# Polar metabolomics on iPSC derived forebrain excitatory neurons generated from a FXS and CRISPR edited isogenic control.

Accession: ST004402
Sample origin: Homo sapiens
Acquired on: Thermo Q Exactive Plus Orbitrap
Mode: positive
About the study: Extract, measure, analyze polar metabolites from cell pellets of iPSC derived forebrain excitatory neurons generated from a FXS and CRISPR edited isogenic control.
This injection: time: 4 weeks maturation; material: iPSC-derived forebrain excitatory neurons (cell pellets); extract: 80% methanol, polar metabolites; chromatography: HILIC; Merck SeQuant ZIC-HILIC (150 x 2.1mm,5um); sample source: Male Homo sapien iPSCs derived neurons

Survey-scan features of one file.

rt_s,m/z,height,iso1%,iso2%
460,129.041,5.0e4,-,-
460,156.102,4.7e4,-,-
460,72.045,4.1e4,-,-
460,212.067,3.7e4,-,-
461,168.095,9.8e4,-,-
461,154.980,3.3e4,-,-
461,104.037,2.7e4,-,-
462,262.128,2.0e5,-,-
462,246.097,1.1e5,-,-
462,106.051,4.2e4,-,-
462,287.060,3.4e4,-,-
462,192.066,3.2e4,-,-
464,158.981,1.2e5,-,-
464,119.086,1.0e5,-,-
464,165.076,7.3e4,-,-
464,160.076,5.6e4,-,-
464,121.059,5.5e4,-,-
464,716.061,4.2e4,-,-
464,172.060,3.5e4,-,-
464,192.102,2.9e4,-,-
464,85.029,2.9e4,-,-
464,180.129,2.8e4,-,-
465,287.044,2.0e5,-,-
465,119.049,8.7e4,-,-
465,200.007,7.8e4,-,-
465,206.048,5.8e4,-,-
465,603.066,4.5e4,-,-
467,709.072,3.1e5,-,-
467,393.050,2.4e5,-,-
467,289.041,8.4e4,-,-
467,554.057,6.1e4,-,-
467,147.065,4.8e4,-,-
467,609.057,4.0e4,-,-
467,194.010,3.8e4,-,-
467,79.229,3.2e4,-,-
468,444.056,4.9e5,-,-
468,501.054,4.3e5,-,-
468,448.050,4.3e5,-,-
468,497.060,4.2e5,-,-
468,177.043,4.0e5,-,-
468,179.040,3.8e5,-,-
468,717.060,3.7e5,-,-
468,336.053,3.7e5,-,-
468,342.044,2.4e5,-,-
468,391.053,2.2e5,-,-
468,442.059,2.1e5,-,-
468,283.050,2.0e5,-,-
468,450.048,1.5e5,-,-
468,495.062,1.5e5,-,-
468,395.047,1.2e5,-,-
468,181.037,1.2e5,-,-
468,389.056,1.1e5,-,-
468,707.075,1.0e5,-,-
468,344.041,7.4e4,-,-
468,552.060,6.7e4,-,-
468,660.063,5.8e4,-,-
468,721.054,5.5e4,-,-
468,658.066,4.7e4,-,-
468,397.044,4.0e4,-,-
468,550.063,3.8e4,-,-
468,232.043,3.7e4,-,-
468,662.060,2.8e4,-,-
470,285.047,3.3e5,-,-
470,198.011,2.0e5,-,-
470,503.051,1.9e5,-,-
470,719.057,1.6e5,-,-
470,347.094,9.5e4,-,-
470,605.063,7.6e4,-,-
470,607.060,5.7e4,-,-
470,113.035,5.6e4,-,-
470,452.044,4.3e4,-,-
470,168.961,2.7e4,-,-
471,381.129,7.8e4,-,-
471,103.123,7.2e4,-,-
471,178.061,6.5e4,-,-
473,132.077,3.1e5,-,-
473,156.984,2.8e5,-,-
473,274.092,2.8e5,-,-
473,178.071,1.6e5,-,-
473,174.994,5.0e4,-,-
473,152.057,4.8e4,-,-
473,192.077,4.3e4,-,-
474,310.113,1.9e5,-,-
474,174.076,1.4e5,-,-
474,212.109,8.4e4,-,-
474,247.140,7.7e4,-,-
474,172.112,6.4e4,-,-
474,188.071,5.8e4,-,-
474,139.050,5.8e4,-,-
474,199.108,4.7e4,-,-
474,245.149,2.9e4,-,-
476,305.069,2.9e5,-,-
476,144.066,2.9e5,-,-
476,193.095,1.6e5,-,-
476,283.075,1.6e5,-,-
476,263.074,1.4e5,-,-
476,102.051,1.2e5,-,-
476,142.948,1.0e5,-,-
476,400.244,9.1e4,-,-
476,261.121,8.9e4,-,-
476,170.093,8.2e4,-,-
476,191.103,6.6e4,-,-
476,363.028,6.4e4,-,-
476,180.003,6.3e4,-,-
476,234.185,5.9e4,-,-
476,152.071,5.2e4,-,-
476,153.066,4.6e4,-,-
476,189.087,3.4e4,-,-
477,299.052,2.6e5,-,-
477,396.129,1.9e5,-,-
477,424.115,1.6e5,-,-
477,143.082,1.6e5,-,-
477,268.104,1.5e5,-,-
477,402.133,1.3e5,-,-
477,317.025,1.1e5,-,-
477,332.095,1.0e5,-,-
477,234.097,9.8e4,-,-
477,157.134,9.1e4,-,-
477,252.144,8.7e4,-,-
477,313.176,8.6e4,-,-
477,217.067,7.8e4,-,-
477,252.988,6.4e4,-,-
477,366.108,6.4e4,-,-
477,204.087,6.1e4,-,-
477,182.093,6.1e4,-,-
477,227.103,5.8e4,-,-
477,188.035,5.2e4,-,-
477,239.048,5.0e4,-,-
478,97.076,4.5e5,-,-
478,184.073,4.3e5,-,-
478,222.116,2.7e5,14,-
478,217.062,2.6e5,-,-
478,195.080,2.5e5,-,-
478,213.094,1.5e5,-,-
478,165.139,1.5e5,-,-
478,440.093,1.4e5,-,-
478,148.112,1.3e5,-,-
478,274.071,1.1e5,-,-
478,145.097,1.1e5,-,-
478,201.160,1.1e5,-,-
478,414.101,1.1e5,-,-
478,118.082,8.7e4,-,-
478,358.197,8.3e4,-,-
478,189.018,8.3e4,-,-
478,260.172,8.1e4,-,-
478,734.568,7.5e4,-,-
478,216.087,6.8e4,-,-
478,401.214,6.7e4,-,-
478,228.123,6.3e4,-,-
478,537.156,5.9e4,-,-
478,71.069,5.9e4,-,-
478,186.112,5.5e4,-,-
478,168.102,5.3e4,-,-
478,277.070,4.8e4,-,-
478,100.051,4.5e4,-,-
478,163.075,3.5e4,-,-
478,194.103,3.3e4,-,-
480,125.071,4.5e5,-,-
480,230.045,3.9e5,-,-
480,98.060,3.6e5,-,-
480,380.151,2.7e5,30,-
480,212.103,2.4e5,-,-
480,98.072,2.4e5,-,-
480,198.043,2.0e5,-,-
480,161.092,1.9e5,-,-
480,198.080,1.7e5,-,-
480,229.118,1.1e5,-,-
480,162.076,1.0e5,-,-
480,173.041,9.5e4,-,-
480,103.052,8.0e4,-,-
480,100.040,5.9e4,-,-
480,581.132,5.0e4,-,-
480,197.129,4.3e4,-,-
480,237.164,3.6e4,-,-
481,214.067,3.1e5,-,-
481,142.048,2.6e5,-,-
481,203.053,2.5e5,-,-
481,251.017,1.7e5,-,-
481,182.085,1.6e5,-,-
481,214.012,1.3e5,-,-
481,190.051,1.3e5,-,-
481,436.083,1.2e5,-,-
481,375.117,1.1e5,-,-
481,261.088,1.1e5,-,-
481,206.991,9.7e4,-,-
481,251.054,9.5e4,-,-
481,204.066,8.8e4,-,-
481,196.039,8.7e4,-,-
481,458.065,8.4e4,-,-
481,253.012,6.8e4,-,-
481,760.584,6.2e4,-,-
481,416.097,5.8e4,-,-
481,279.093,5.3e4,-,-
483,279.170,1.4e5,-,-
483,120.024,1.3e5,-,-
483,180.062,1.3e5,-,-
483,75.058,1.0e5,-,-
483,295.043,8.1e4,-,-
483,216.008,7.6e4,-,-
484,140.068,4.3e5,-,-
